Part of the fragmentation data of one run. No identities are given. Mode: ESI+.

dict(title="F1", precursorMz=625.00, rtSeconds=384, masses=[84.960, 91.054, 121.101, 151.064, 152.069, 173.059, 201.048, 221.120, 222.128, 236.144, 237.148, 252.175, 253.193, 254.191, 258.222, 266.191, 270.222, 271.209, 272.237, 273.240, 275.165, 279.093, 337.200, 341.209, 343.189, 351.216, 433.257, 441.211, 442.214, 454.221, 455.225, 485.289, 493.169, 575.357, 593.368, 594.372], heights=[140, 122, 123, 125, 204, 122, 146, 143, 262, 655, 144, 329, 263, 354, 511, 188, 420, 187, 999, 188, 307, 144, 195, 412, 136, 208, 172, 819, 172, 165, 433, 145, 245, 361, 484, 158])

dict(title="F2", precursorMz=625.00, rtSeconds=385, masses=[84.960, 151.063, 152.069, 173.058, 201.047, 222.129, 236.144, 237.149, 238.160, 252.176, 253.193, 254.192, 256.207, 258.222, 265.109, 266.191, 270.222, 271.210, 272.238, 273.241, 275.165, 279.094, 337.202, 341.209, 351.217, 433.258, 441.210, 442.214, 454.221, 455.226, 485.288, 493.170, 575.358, 576.361, 593.369, 594.372], heights=[124, 114, 142, 115, 124, 145, 470, 106, 104, 262, 248, 289, 106, 430, 104, 162, 370, 199, 999, 215, 143, 120, 172, 283, 124, 149, 698, 154, 148, 217, 114, 242, 325, 102, 462, 145])

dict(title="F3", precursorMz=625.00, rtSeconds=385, masses=[84.960, 105.070, 115.055, 151.063, 152.068, 173.053, 201.047, 222.128, 236.144, 238.160, 240.175, 252.175, 253.195, 254.191, 256.207, 258.222, 265.108, 266.191, 270.222, 271.206, 272.238, 273.240, 279.094, 337.201, 341.209, 391.209, 433.258, 441.210, 454.220, 455.224, 485.288, 493.169, 521.329, 575.357, 593.368, 594.372], heights=[128, 87, 88, 110, 111, 165, 123, 91, 319, 87, 106, 194, 169, 255, 128, 432, 95, 162, 370, 102, 999, 189, 125, 101, 187, 103, 108, 437, 216, 142, 99, 215, 107, 239, 315, 101])

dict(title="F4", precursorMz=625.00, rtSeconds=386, masses=[84.960, 91.055, 105.070, 115.055, 145.101, 151.063, 152.068, 173.058, 201.047, 236.144, 240.175, 252.176, 253.195, 254.192, 256.207, 258.222, 265.108, 266.191, 270.222, 271.222, 272.238, 273.241, 279.094, 341.210, 391.209, 409.258, 441.210, 444.201, 454.220, 455.225, 485.289, 493.169, 521.327, 565.354, 575.358, 593.367], heights=[157, 109, 113, 107, 100, 112, 126, 152, 143, 250, 153, 208, 139, 278, 163, 558, 124, 227, 461, 105, 999, 209, 154, 116, 129, 114, 270, 280, 323, 136, 111, 210, 139, 105, 127, 197])

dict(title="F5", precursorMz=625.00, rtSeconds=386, masses=[84.960, 91.055, 115.055, 119.086, 151.063, 152.069, 173.053, 201.048, 236.144, 240.175, 252.175, 254.192, 256.207, 258.222, 259.225, 266.191, 268.206, 270.222, 271.217, 272.238, 273.240, 279.095, 349.201, 391.210, 407.244, 422.218, 441.211, 444.200, 445.204, 454.221, 455.225, 483.272, 485.289, 493.170, 521.329, 601.319], heights=[172, 115, 116, 116, 166, 136, 243, 186, 163, 191, 205, 332, 182, 628, 113, 305, 120, 456, 171, 799, 158, 195, 109, 117, 109, 201, 114, 999, 243, 448, 128, 111, 119, 178, 148, 155])

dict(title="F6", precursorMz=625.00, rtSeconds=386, masses=[84.960, 105.069, 151.062, 152.067, 173.047, 173.060, 201.047, 240.175, 252.175, 254.191, 256.207, 258.222, 259.224, 266.191, 268.207, 270.222, 272.237, 273.240, 279.095, 343.152, 353.173, 371.184, 376.212, 391.209, 404.207, 407.244, 422.218, 423.225, 444.200, 445.203, 454.220, 455.223, 485.287, 521.330, 565.355, 601.321], heights=[87, 58, 72, 85, 56, 66, 63, 113, 99, 153, 77, 315, 56, 154, 61, 236, 267, 55, 83, 81, 55, 57, 72, 54, 63, 66, 177, 62, 999, 240, 258, 71, 63, 77, 67, 113])

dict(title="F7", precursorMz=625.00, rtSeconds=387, masses=[84.960, 91.055, 105.070, 115.055, 119.086, 120.066, 151.063, 152.068, 173.047, 173.060, 201.048, 240.175, 252.176, 254.191, 256.207, 258.222, 259.224, 266.191, 268.207, 270.222, 272.237, 279.094, 303.161, 343.154, 349.199, 376.213, 404.209, 422.218, 423.224, 444.200, 445.204, 454.220, 455.225, 521.329, 565.358, 601.320], heights=[70, 43, 54, 46, 44, 48, 63, 76, 45, 58, 55, 101, 88, 131, 63, 264, 48, 106, 57, 187, 154, 61, 56, 86, 43, 68, 66, 177, 52, 999, 231, 198, 51, 57, 55, 74])

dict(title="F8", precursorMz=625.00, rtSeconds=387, masses=[84.960, 105.069, 134.061, 151.063, 152.069, 173.058, 201.047, 240.176, 252.175, 254.192, 256.207, 258.222, 259.225, 266.191, 268.207, 270.222, 272.237, 279.094, 343.152, 349.200, 371.184, 376.213, 389.193, 404.208, 407.242, 422.219, 423.225, 436.271, 444.200, 445.204, 454.220, 455.223, 485.287, 521.330, 565.356, 601.320], heights=[77, 54, 57, 74, 102, 82, 73, 111, 123, 147, 74, 311, 55, 115, 81, 222, 113, 76, 76, 51, 53, 70, 56, 62, 52, 180, 70, 59, 999, 239, 209, 64, 64, 66, 59, 63])

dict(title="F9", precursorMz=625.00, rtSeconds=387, masses=[84.960, 91.055, 105.069, 115.054, 134.060, 151.064, 152.068, 173.060, 201.047, 240.175, 252.175, 254.191, 256.206, 258.222, 259.225, 266.191, 268.207, 270.223, 272.237, 279.094, 302.249, 332.258, 347.186, 349.199, 389.193, 407.241, 422.218, 436.272, 444.199, 445.204, 454.221, 455.227, 485.289, 502.205, 521.328, 565.356], heights=[129, 91, 100, 97, 99, 139, 177, 124, 129, 175, 204, 256, 124, 555, 103, 187, 172, 381, 158, 148, 99, 197, 86, 90, 122, 85, 195, 125, 999, 247, 314, 98, 122, 86, 104, 101])

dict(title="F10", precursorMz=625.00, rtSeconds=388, masses=[84.960, 91.054, 105.069, 115.055, 119.086, 134.061, 151.062, 152.069, 173.054, 201.047, 240.175, 252.176, 254.191, 256.207, 258.222, 259.226, 266.191, 268.207, 270.222, 272.238, 279.094, 302.249, 332.259, 333.262, 347.185, 389.195, 407.243, 436.271, 444.199, 445.204, 454.221, 484.196, 485.289, 493.170, 502.207, 565.357], heights=[198, 143, 157, 154, 150, 166, 191, 280, 314, 203, 220, 303, 417, 180, 999, 165, 249, 323, 603, 237, 213, 422, 954, 228, 144, 199, 139, 161, 654, 168, 368, 187, 204, 164, 295, 146])

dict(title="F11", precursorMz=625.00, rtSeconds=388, masses=[84.960, 91.055, 105.070, 119.086, 128.063, 151.063, 152.068, 173.059, 201.048, 240.175, 252.175, 254.191, 256.206, 258.222, 259.225, 266.192, 268.207, 270.222, 272.237, 279.094, 302.249, 303.203, 303.252, 332.259, 333.263, 341.211, 389.195, 444.199, 451.321, 454.220, 469.331, 484.196, 485.290, 493.170, 502.206, 571.180], heights=[97, 83, 87, 84, 73, 96, 135, 86, 106, 98, 131, 227, 79, 574, 104, 136, 167, 341, 114, 98, 458, 86, 91, 999, 216, 73, 73, 121, 102, 131, 136, 109, 92, 76, 178, 129])

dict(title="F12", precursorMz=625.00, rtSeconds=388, masses=[84.960, 91.054, 115.054, 119.085, 120.045, 151.063, 152.067, 173.056, 201.047, 252.175, 254.190, 258.222, 259.225, 266.191, 268.206, 270.222, 272.237, 279.094, 302.249, 303.205, 303.252, 332.259, 333.262, 341.209, 373.198, 433.311, 451.321, 454.220, 469.330, 483.307, 484.195, 487.341, 502.205, 503.311, 552.241, 571.179], heights=[74, 68, 64, 66, 93, 64, 106, 70, 77, 76, 180, 463, 92, 111, 124, 254, 86, 85, 442, 64, 86, 999, 217, 174, 64, 81, 143, 82, 166, 66, 70, 67, 116, 82, 64, 177])

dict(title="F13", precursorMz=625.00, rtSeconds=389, masses=[91.054, 105.070, 115.055, 120.045, 128.063, 145.101, 152.066, 185.131, 201.048, 205.159, 213.127, 234.128, 254.191, 258.222, 259.225, 266.190, 268.206, 270.222, 272.237, 279.094, 302.248, 303.252, 329.137, 332.259, 333.262, 341.209, 342.213, 373.200, 433.310, 451.321, 469.331, 483.309, 487.343, 503.312, 552.242, 571.180], heights=[105, 96, 105, 135, 92, 99, 133, 97, 94, 112, 108, 131, 228, 519, 98, 147, 146, 312, 119, 95, 432, 93, 185, 999, 209, 574, 114, 164, 176, 288, 289, 112, 96, 101, 129, 291])

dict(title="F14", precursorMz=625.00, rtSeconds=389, masses=[91.054, 105.070, 115.054, 119.086, 120.045, 128.062, 145.101, 152.066, 183.117, 185.131, 205.159, 213.128, 234.129, 254.191, 258.222, 261.185, 266.191, 268.206, 270.222, 272.238, 302.248, 319.226, 329.137, 332.259, 333.262, 341.209, 342.212, 373.199, 433.310, 451.321, 455.226, 469.331, 483.309, 552.240, 571.179, 573.359], heights=[99, 89, 101, 97, 91, 100, 92, 138, 91, 98, 110, 115, 127, 194, 343, 96, 112, 115, 254, 103, 217, 90, 337, 513, 106, 999, 195, 260, 209, 303, 151, 295, 140, 137, 198, 115])

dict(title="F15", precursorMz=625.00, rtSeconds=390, masses=[91.055, 115.054, 119.086, 128.062, 141.070, 152.066, 155.086, 183.117, 185.132, 187.148, 205.159, 213.128, 234.129, 254.191, 258.222, 261.185, 266.192, 268.207, 270.222, 272.238, 302.247, 319.227, 329.136, 330.140, 332.259, 341.209, 342.213, 373.199, 433.310, 451.321, 455.225, 469.332, 483.309, 552.240, 571.180, 573.359], heights=[80, 87, 66, 84, 62, 106, 64, 79, 65, 62, 68, 83, 95, 121, 202, 96, 78, 71, 176, 79, 61, 118, 376, 63, 148, 999, 215, 225, 125, 203, 183, 187, 85, 91, 80, 82])

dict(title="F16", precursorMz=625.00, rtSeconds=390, masses=[91.054, 105.034, 105.070, 115.054, 119.086, 128.062, 141.070, 145.101, 152.066, 153.070, 155.086, 183.117, 185.132, 213.127, 234.129, 252.176, 254.191, 258.222, 261.185, 266.192, 270.222, 272.238, 319.227, 329.137, 330.140, 337.238, 341.209, 342.212, 373.199, 433.311, 451.322, 455.226, 469.331, 483.310, 552.241, 573.357], heights=[78, 68, 59, 84, 55, 83, 54, 50, 104, 54, 68, 66, 52, 56, 68, 52, 116, 154, 101, 63, 151, 75, 204, 466, 74, 102, 999, 206, 194, 87, 137, 222, 122, 58, 71, 54])

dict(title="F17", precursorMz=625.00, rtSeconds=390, masses=[91.055, 105.034, 105.071, 115.054, 121.102, 127.054, 128.062, 141.071, 152.066, 153.070, 155.085, 173.060, 183.117, 240.176, 252.175, 254.191, 258.223, 261.185, 266.191, 270.222, 272.238, 283.208, 301.217, 313.106, 319.228, 320.231, 329.137, 330.140, 337.238, 341.210, 342.213, 359.186, 373.199, 451.321, 455.226, 469.331], heights=[116, 92, 65, 120, 65, 94, 103, 66, 111, 67, 79, 65, 78, 62, 74, 113, 172, 122, 79, 181, 103, 63, 69, 65, 351, 70, 640, 114, 200, 999, 203, 66, 176, 100, 237, 97])

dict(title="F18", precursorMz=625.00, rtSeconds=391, masses=[91.055, 105.034, 105.070, 115.055, 117.070, 127.055, 128.062, 141.070, 145.102, 152.066, 155.086, 173.059, 183.116, 252.176, 254.191, 258.222, 261.185, 266.191, 270.222, 272.238, 283.207, 301.216, 313.106, 319.228, 320.231, 329.137, 330.140, 337.238, 341.209, 342.213, 359.186, 373.200, 451.321, 455.226, 461.143, 469.332], heights=[186, 166, 96, 292, 93, 290, 162, 90, 88, 147, 93, 154, 93, 109, 165, 223, 131, 134, 266, 147, 95, 113, 146, 578, 118, 999, 163, 364, 899, 173, 130, 174, 92, 236, 107, 127])

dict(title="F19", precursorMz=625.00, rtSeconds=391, masses=[77.040, 91.055, 105.034, 105.070, 115.055, 117.070, 119.086, 127.055, 128.061, 152.066, 155.086, 173.060, 252.176, 254.192, 256.207, 258.222, 266.191, 270.222, 272.238, 301.217, 313.105, 319.228, 320.231, 329.137, 330.141, 337.238, 341.210, 342.213, 359.186, 373.200, 435.200, 455.227, 461.143, 462.138, 465.262, 469.331], heights=[107, 248, 178, 88, 468, 161, 92, 564, 209, 162, 91, 255, 95, 186, 93, 209, 128, 247, 152, 110, 214, 494, 95, 999, 171, 323, 467, 92, 186, 108, 122, 132, 118, 99, 92, 115])

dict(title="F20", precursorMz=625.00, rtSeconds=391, masses=[77.039, 91.055, 105.034, 105.070, 115.055, 116.060, 117.070, 127.055, 128.061, 131.050, 145.065, 152.066, 173.060, 219.139, 254.191, 256.206, 258.222, 265.108, 266.192, 270.222, 272.237, 280.207, 313.105, 319.227, 329.137, 330.140, 337.238, 341.211, 359.186, 359.233, 373.202, 389.147, 435.200, 461.143, 462.138, 469.330], heights=[116, 350, 219, 102, 751, 116, 250, 957, 264, 112, 114, 158, 369, 96, 217, 116, 246, 100, 147, 280, 160, 156, 298, 339, 999, 167, 241, 235, 287, 120, 106, 117, 144, 116, 99, 103])

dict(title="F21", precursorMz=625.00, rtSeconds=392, masses=[77.039, 91.055, 105.034, 105.070, 115.055, 116.060, 117.070, 127.055, 128.061, 131.050, 131.086, 134.060, 145.065, 152.067, 173.060, 201.048, 219.138, 254.192, 256.207, 258.222, 265.107, 266.190, 270.222, 272.237, 280.207, 313.106, 319.227, 329.136, 330.140, 337.237, 341.216, 359.186, 359.232, 389.147, 435.202, 461.144], heights=[123, 322, 184, 102, 783, 129, 255, 999, 249, 114, 89, 92, 112, 135, 398, 90, 111, 191, 136, 231, 100, 124, 246, 150, 368, 264, 155, 637, 102, 112, 129, 372, 135, 129, 93, 128])

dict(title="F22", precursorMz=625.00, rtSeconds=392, masses=[77.039, 84.960, 91.055, 105.034, 105.069, 112.113, 115.055, 116.060, 117.070, 127.055, 128.061, 131.049, 134.061, 145.064, 152.068, 173.060, 207.067, 219.139, 252.176, 254.192, 256.208, 258.223, 265.109, 266.191, 270.223, 272.238, 280.207, 281.211, 313.106, 329.137, 359.187, 359.233, 389.149, 418.333, 461.145, 571.182], heights=[313, 205, 479, 209, 102, 147, 745, 131, 290, 999, 201, 131, 96, 119, 126, 394, 92, 88, 99, 177, 140, 237, 118, 127, 231, 158, 570, 113, 223, 396, 287, 126, 137, 163, 178, 90])

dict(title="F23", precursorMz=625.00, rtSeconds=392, masses=[91.055, 105.034, 112.113, 115.055, 116.060, 117.070, 127.054, 128.061, 131.050, 134.061, 145.064, 149.024, 152.068, 173.060, 207.066, 252.176, 254.192, 256.206, 258.222, 265.107, 266.192, 268.207, 270.222, 272.238, 280.207, 281.210, 313.106, 329.138, 359.186, 373.201, 389.146, 407.242, 418.332, 419.336, 461.142, 571.180], heights=[302, 137, 341, 774, 144, 270, 999, 238, 138, 153, 126, 123, 178, 462, 170, 164, 213, 165, 303, 224, 144, 131, 310, 224, 875, 187, 178, 234, 420, 124, 143, 163, 577, 151, 368, 144])

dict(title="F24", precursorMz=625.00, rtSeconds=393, masses=[77.039, 91.054, 112.112, 115.054, 116.059, 117.070, 127.054, 128.061, 131.050, 134.060, 145.065, 149.024, 151.063, 152.069, 173.060, 207.066, 252.175, 254.191, 256.206, 258.222, 265.107, 266.191, 268.207, 270.222, 272.238, 275.164, 280.207, 281.210, 351.217, 359.185, 373.204, 407.241, 418.332, 419.335, 461.142, 462.144], heights=[112, 261, 523, 760, 128, 269, 962, 222, 158, 185, 113, 137, 117, 194, 519, 203, 201, 238, 133, 282, 285, 128, 155, 292, 220, 205, 770, 157, 153, 237, 155, 214, 999, 273, 503, 118])

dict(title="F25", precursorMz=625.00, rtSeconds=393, masses=[91.054, 112.113, 115.055, 116.059, 117.070, 127.055, 128.060, 131.050, 134.061, 145.066, 149.024, 151.063, 152.070, 173.060, 207.067, 252.175, 254.192, 256.207, 258.222, 265.108, 266.192, 268.207, 270.222, 272.238, 275.165, 279.094, 280.207, 351.216, 359.186, 373.209, 407.242, 418.332, 419.336, 461.143, 462.146, 511.266], heights=[210, 520, 652, 114, 240, 916, 168, 139, 182, 138, 129, 139, 214, 535, 201, 167, 202, 111, 231, 297, 127, 162, 276, 178, 231, 112, 471, 157, 126, 197, 209, 999, 245, 524, 117, 142])

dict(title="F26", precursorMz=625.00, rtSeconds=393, masses=[84.960, 91.054, 112.113, 115.055, 116.059, 117.070, 127.055, 128.060, 131.050, 134.061, 145.065, 149.024, 151.063, 152.069, 173.060, 207.066, 252.176, 254.192, 258.222, 265.108, 266.191, 268.207, 270.223, 272.237, 275.165, 280.207, 333.168, 351.217, 373.212, 407.241, 418.332, 419.335, 436.211, 461.143, 462.146, 511.267], heights=[128, 219, 430, 716, 131, 291, 999, 204, 157, 195, 152, 122, 206, 268, 650, 204, 173, 220, 250, 316, 169, 229, 293, 205, 249, 291, 186, 199, 228, 243, 870, 237, 164, 610, 135, 166])

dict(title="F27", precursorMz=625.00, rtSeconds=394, masses=[84.960, 91.054, 112.113, 115.055, 117.070, 127.055, 128.060, 131.050, 134.061, 149.025, 151.063, 152.070, 173.060, 207.067, 252.175, 254.191, 258.222, 265.108, 266.191, 268.207, 270.223, 272.238, 275.165, 279.094, 280.206, 333.168, 351.217, 373.215, 407.242, 418.332, 419.335, 436.210, 461.143, 485.292, 507.276, 511.268], heights=[162, 252, 334, 752, 293, 999, 197, 154, 237, 169, 275, 369, 725, 238, 190, 264, 279, 345, 246, 286, 389, 299, 204, 156, 186, 314, 198, 315, 284, 615, 170, 392, 678, 153, 198, 190])

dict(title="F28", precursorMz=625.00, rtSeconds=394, masses=[84.960, 91.055, 112.113, 115.055, 117.071, 127.055, 128.061, 134.061, 149.025, 151.063, 152.070, 173.060, 207.067, 252.176, 254.192, 258.222, 265.108, 266.191, 268.206, 270.222, 272.238, 279.094, 280.207, 284.237, 317.221, 333.169, 351.215, 373.216, 391.210, 407.242, 418.331, 436.211, 437.215, 461.143, 507.276, 569.128], heights=[266, 292, 252, 814, 324, 999, 255, 401, 224, 405, 537, 847, 349, 239, 414, 431, 517, 389, 413, 521, 519, 233, 216, 203, 254, 458, 219, 480, 244, 294, 369, 742, 216, 887, 290, 256])

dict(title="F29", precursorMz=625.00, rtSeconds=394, masses=[84.960, 91.054, 115.054, 117.069, 127.055, 128.062, 134.060, 149.024, 151.063, 152.069, 173.059, 201.047, 207.067, 252.176, 254.191, 258.185, 258.223, 265.107, 266.192, 268.206, 270.222, 272.237, 279.095, 282.222, 284.237, 317.219, 333.170, 349.199, 373.216, 391.209, 436.211, 437.214, 461.143, 462.145, 507.276, 569.128], heights=[295, 254, 516, 210, 613, 208, 574, 274, 387, 594, 601, 236, 404, 263, 437, 301, 412, 487, 474, 417, 566, 551, 262, 329, 261, 234, 344, 217, 620, 466, 750, 231, 999, 216, 241, 340])

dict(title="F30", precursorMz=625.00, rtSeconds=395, masses=[84.960, 91.055, 115.055, 127.055, 128.062, 134.060, 149.024, 151.063, 152.070, 173.058, 201.048, 207.066, 252.176, 254.192, 258.186, 258.223, 265.108, 266.191, 268.206, 270.222, 272.237, 279.094, 280.206, 282.222, 284.237, 349.200, 373.217, 391.210, 436.210, 454.222, 461.143, 462.146, 469.331, 486.167, 511.268, 569.127], heights=[224, 211, 340, 335, 167, 460, 246, 319, 520, 348, 224, 350, 197, 344, 292, 315, 541, 364, 282, 435, 442, 207, 157, 632, 222, 167, 492, 472, 450, 173, 999, 234, 165, 217, 163, 225])

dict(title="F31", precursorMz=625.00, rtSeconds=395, masses=[84.960, 91.055, 115.055, 117.070, 127.055, 128.061, 134.060, 149.024, 151.063, 152.069, 173.058, 201.048, 207.066, 252.176, 254.192, 258.186, 258.222, 265.108, 266.191, 268.207, 270.222, 272.238, 279.093, 280.206, 282.222, 283.226, 284.237, 333.206, 343.189, 373.217, 391.209, 436.210, 461.142, 462.144, 469.328, 486.166], heights=[149, 157, 363, 139, 462, 125, 297, 179, 249, 365, 293, 152, 292, 156, 284, 193, 229, 496, 261, 225, 333, 311, 137, 113, 999, 228, 175, 134, 197, 408, 317, 241, 973, 213, 130, 137])

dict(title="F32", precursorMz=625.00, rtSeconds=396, masses=[84.960, 91.054, 115.055, 116.060, 117.070, 127.055, 128.060, 134.060, 149.024, 151.063, 152.070, 173.059, 201.047, 207.066, 252.175, 254.191, 258.223, 265.108, 266.191, 268.207, 270.223, 272.237, 279.094, 282.222, 283.226, 284.236, 333.206, 343.189, 373.218, 391.211, 436.210, 461.143, 462.145, 469.331, 521.256, 620.421], heights=[101, 179, 525, 96, 173, 723, 136, 165, 131, 214, 261, 336, 102, 208, 120, 170, 160, 420, 172, 150, 226, 206, 105, 999, 206, 130, 152, 204, 306, 177, 185, 802, 174, 180, 116, 99])

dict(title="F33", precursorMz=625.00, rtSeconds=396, masses=[91.055, 115.055, 116.059, 117.070, 126.048, 127.055, 128.060, 131.050, 134.061, 145.065, 151.063, 152.070, 173.059, 207.066, 236.144, 252.175, 254.191, 258.222, 265.107, 266.191, 268.206, 270.222, 272.238, 282.223, 283.226, 333.206, 343.189, 373.218, 436.210, 451.321, 461.143, 462.146, 469.331, 470.336, 487.342, 521.256], heights=[211, 715, 116, 231, 87, 999, 169, 108, 99, 92, 175, 186, 340, 136, 97, 121, 105, 116, 273, 118, 109, 149, 167, 657, 148, 161, 181, 222, 136, 110, 531, 119, 310, 105, 137, 102])

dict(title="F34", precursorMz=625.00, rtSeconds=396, masses=[91.055, 115.055, 116.060, 117.070, 126.047, 127.055, 128.060, 131.050, 145.065, 151.063, 152.070, 173.060, 205.159, 207.066, 236.144, 252.176, 258.222, 265.109, 266.191, 270.222, 272.237, 282.223, 283.225, 333.206, 343.188, 373.219, 436.211, 451.320, 461.142, 469.332, 470.335, 487.342, 541.250, 569.384, 587.394, 601.374], heights=[185, 714, 115, 226, 90, 999, 162, 102, 96, 115, 128, 320, 90, 83, 100, 115, 77, 158, 73, 97, 132, 322, 71, 134, 130, 130, 84, 167, 288, 488, 147, 222, 77, 79, 70, 96])

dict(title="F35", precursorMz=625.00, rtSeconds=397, masses=[91.054, 115.055, 116.060, 117.070, 126.047, 127.054, 128.059, 131.049, 145.065, 151.063, 152.069, 173.060, 205.159, 223.169, 231.138, 236.144, 252.175, 265.108, 270.222, 272.237, 282.222, 333.206, 343.188, 373.219, 433.310, 451.320, 461.142, 469.331, 470.335, 487.342, 488.345, 541.248, 569.383, 587.394, 601.373, 619.384], heights=[180, 728, 115, 229, 84, 999, 153, 105, 98, 76, 83, 305, 118, 88, 82, 122, 105, 110, 89, 145, 169, 112, 99, 122, 80, 219, 199, 680, 198, 301, 88, 90, 106, 99, 135, 82])

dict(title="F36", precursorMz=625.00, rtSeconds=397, masses=[91.054, 115.055, 116.060, 117.070, 126.047, 127.055, 128.059, 131.050, 145.065, 173.059, 205.159, 223.169, 231.139, 236.144, 252.175, 265.107, 266.191, 270.222, 272.237, 282.221, 333.206, 343.189, 373.218, 433.310, 451.320, 452.325, 461.142, 469.331, 470.335, 487.342, 488.345, 541.248, 569.384, 587.394, 601.374, 619.383], heights=[186, 676, 116, 231, 80, 999, 160, 99, 95, 304, 143, 93, 101, 151, 109, 86, 93, 93, 171, 90, 95, 78, 118, 97, 261, 77, 150, 800, 240, 368, 116, 117, 132, 125, 163, 100])

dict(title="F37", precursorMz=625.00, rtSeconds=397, masses=[91.055, 115.055, 116.060, 117.070, 127.055, 128.060, 131.050, 145.065, 173.059, 205.159, 223.169, 231.138, 236.144, 252.175, 254.191, 258.222, 265.108, 266.191, 270.222, 272.238, 333.207, 373.218, 433.311, 451.321, 452.324, 461.143, 469.331, 470.335, 487.342, 488.346, 541.248, 569.383, 587.394, 601.375, 609.377, 619.384], heights=[212, 721, 115, 232, 999, 165, 111, 107, 336, 176, 123, 118, 199, 114, 112, 95, 93, 167, 142, 248, 98, 148, 122, 327, 95, 162, 982, 292, 433, 129, 154, 148, 117, 194, 102, 118])

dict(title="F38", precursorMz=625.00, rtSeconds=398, masses=[84.960, 91.054, 115.054, 116.059, 117.070, 127.055, 128.060, 152.067, 173.059, 201.048, 205.159, 223.169, 236.144, 252.175, 254.191, 258.222, 265.109, 266.191, 268.207, 270.222, 272.238, 279.094, 284.238, 373.216, 451.320, 461.142, 469.331, 470.335, 487.342, 488.345, 507.274, 541.248, 569.385, 601.373, 609.377, 619.383], heights=[112, 236, 700, 115, 243, 972, 187, 125, 383, 113, 189, 114, 258, 151, 188, 170, 140, 340, 151, 221, 384, 122, 156, 217, 323, 213, 999, 299, 448, 134, 114, 217, 148, 197, 129, 122])

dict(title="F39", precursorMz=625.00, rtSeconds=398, masses=[84.960, 91.055, 115.055, 117.070, 127.054, 128.061, 151.062, 152.067, 173.058, 201.047, 205.159, 236.144, 252.175, 254.191, 258.222, 265.107, 266.191, 268.206, 270.222, 272.237, 279.094, 282.222, 284.238, 373.218, 389.195, 451.321, 461.142, 469.331, 470.335, 487.341, 507.274, 511.338, 541.251, 599.174, 601.374, 620.420], heights=[240, 304, 757, 283, 963, 254, 191, 219, 490, 230, 204, 341, 238, 369, 317, 253, 678, 331, 416, 672, 223, 194, 326, 387, 279, 334, 479, 999, 276, 429, 262, 183, 265, 538, 198, 187])

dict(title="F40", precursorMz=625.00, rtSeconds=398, masses=[84.960, 91.055, 105.034, 115.055, 127.055, 128.061, 145.102, 152.067, 159.081, 173.059, 201.046, 207.065, 236.145, 252.175, 254.191, 256.206, 258.222, 265.108, 266.191, 268.207, 270.222, 272.237, 279.094, 284.238, 313.181, 329.136, 373.213, 389.193, 447.293, 461.143, 469.331, 487.341, 507.274, 511.337, 599.174, 600.177], heights=[308, 311, 296, 583, 634, 268, 207, 295, 337, 405, 323, 270, 323, 382, 461, 212, 365, 389, 818, 491, 521, 731, 330, 430, 241, 362, 349, 484, 234, 736, 634, 251, 286, 370, 999, 247])

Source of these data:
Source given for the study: cover crops
Setting: hydroponic
Material: root exudate
Method: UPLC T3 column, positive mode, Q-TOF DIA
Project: CoverCrop RootExudates LCMS/MS DIA
